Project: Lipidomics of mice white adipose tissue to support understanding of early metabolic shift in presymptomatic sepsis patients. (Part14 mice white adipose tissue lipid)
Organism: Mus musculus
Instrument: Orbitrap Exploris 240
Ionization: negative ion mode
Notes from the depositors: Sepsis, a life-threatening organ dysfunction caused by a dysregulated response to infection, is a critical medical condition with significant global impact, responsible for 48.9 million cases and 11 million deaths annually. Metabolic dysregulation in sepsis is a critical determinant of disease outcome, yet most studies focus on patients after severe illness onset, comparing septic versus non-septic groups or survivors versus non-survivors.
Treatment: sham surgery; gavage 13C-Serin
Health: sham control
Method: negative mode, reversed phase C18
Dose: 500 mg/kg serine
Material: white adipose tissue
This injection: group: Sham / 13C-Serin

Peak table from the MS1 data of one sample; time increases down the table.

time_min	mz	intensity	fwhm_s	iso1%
6.12	720.149	6.6e5	4	-
6.12	854.042	5.0e5	5	63
6.12	892.532	3.8e5	7	60
6.12	871.533	3.5e5	9	59
6.12	954.502	2.6e5	5	-
6.12	639.127	2.4e5	6	-
6.12	713.145	2.4e5	6	-
6.12	667.140	1.9e5	4	-
6.13	828.564	4.5e5	8	42
6.13	730.263	2.8e5	5	-
6.13	885.540	2.8e5	5	-
6.13	714.507	2.6e5	7	38
6.14	683.172	7.7e5	6	-
6.14	1028.113	5.3e5	11	62
6.14	773.205	3.6e5	6	65
6.15	980.131	1.3e6	12	-
6.15	1018.084	5.8e5	12	56
6.15	964.108	3.8e5	12	-
6.15	685.171	3.4e5	5	53
6.15	507.121	1.9e5	3	-
6.16	833.516	4.1e5	8	56
6.16	919.183	2.3e5	9	-
6.17	921.105	4.6e5	7	92
6.17	997.162	3.7e5	10	-
6.17	963.068	3.0e5	5	-
6.17	913.191	2.9e5	4	-
6.17	841.528	2.9e5	6	-
6.17	961.130	2.0e5	7	-
6.18	842.518	6.9e5	6	54
6.18	902.215	5.2e5	6	-
6.18	989.208	5.2e5	7	74
6.18	655.158	3.1e5	8	-
6.18	243.053	2.9e5	6	-
6.18	317.072	2.7e5	6	-
6.18	973.099	2.5e5	10	-
6.18	910.507	2.1e5	5	-
6.20	939.161	1.4e6	6	-
6.20	708.519	1.1e6	7	36
6.20	941.159	9.5e5	7	69
6.20	656.465	6.6e5	7	-
6.20	904.484	4.7e5	6	53
6.20	879.304	4.5e5	5	-
6.20	876.575	4.4e5	9	65
6.20	857.203	2.2e5	6	-
6.20	219.301	1.9e5	6	-
6.21	736.492	9.0e5	6	50
6.21	896.152	8.3e5	7	-
6.21	931.134	8.1e5	6	68
6.21	803.104	7.9e5	6	-
6.21	879.101	6.0e5	4	-
6.21	832.549	5.3e5	16	41
6.21	912.195	2.7e5	5	-
6.21	219.307	2.5e5	6	-
6.21	219.557	2.4e5	5	-
6.22	570.474	2.8e5	5	-
6.22	921.179	2.6e5	10	-
6.22	656.160	2.5e5	9	-
6.23	859.534	1.0e6	6	60
6.23	940.160	1.0e6	6	-
6.23	923.105	4.4e5	8	63
6.23	618.450	3.7e5	6	51
6.23	831.547	2.8e5	5	-
6.23	992.191	2.3e5	10	-
6.23	898.150	2.3e5	6	-
6.23	957.123	2.1e5	5	-
6.24	1016.085	5.2e5	13	-
6.24	965.108	3.8e5	11	-
6.24	953.178	3.1e5	10	-
6.24	998.160	2.8e5	10	97
6.24	850.518	2.5e5	4	-
6.24	912.492	2.3e5	5	-
6.24	1030.110	2.0e5	4	-
6.25	1026.113	7.3e5	10	82
6.25	974.138	3.3e5	12	94
6.25	630.449	2.6e5	6	-
6.25	806.104	2.2e5	8	-
6.25	818.555	2.0e5	6	-
6.25	804.195	1.9e5	5	-
6.27	981.131	5.2e5	12	-
6.27	1019.082	4.5e5	5	68
6.28	1017.085	4.4e5	12	-
6.29	786.468	1.3e6	6	49
6.29	830.517	2.2e5	4	-
6.30	848.438	8.2e5	8	71
6.30	916.426	4.1e5	5	45
6.30	1438.973	2.5e5	3	-
6.30	805.196	1.9e5	7	-
6.31	706.481	1.1e6	8	-
6.32	694.481	9.8e5	22	54
6.32	790.513	3.1e5	6	-
6.32	816.449	2.2e5	4	-
6.32	864.410	1.9e5	5	-
6.34	203.074	7.0e5	6	-
6.34	868.532	5.5e5	9	-
6.34	757.173	4.3e5	6	-
6.34	201.071	3.9e5	6	-
6.34	389.076	3.9e5	6	-
6.34	776.440	2.4e5	9	-
6.34	827.100	2.0e5	5	-
6.35	808.036	1.0e6	5	-
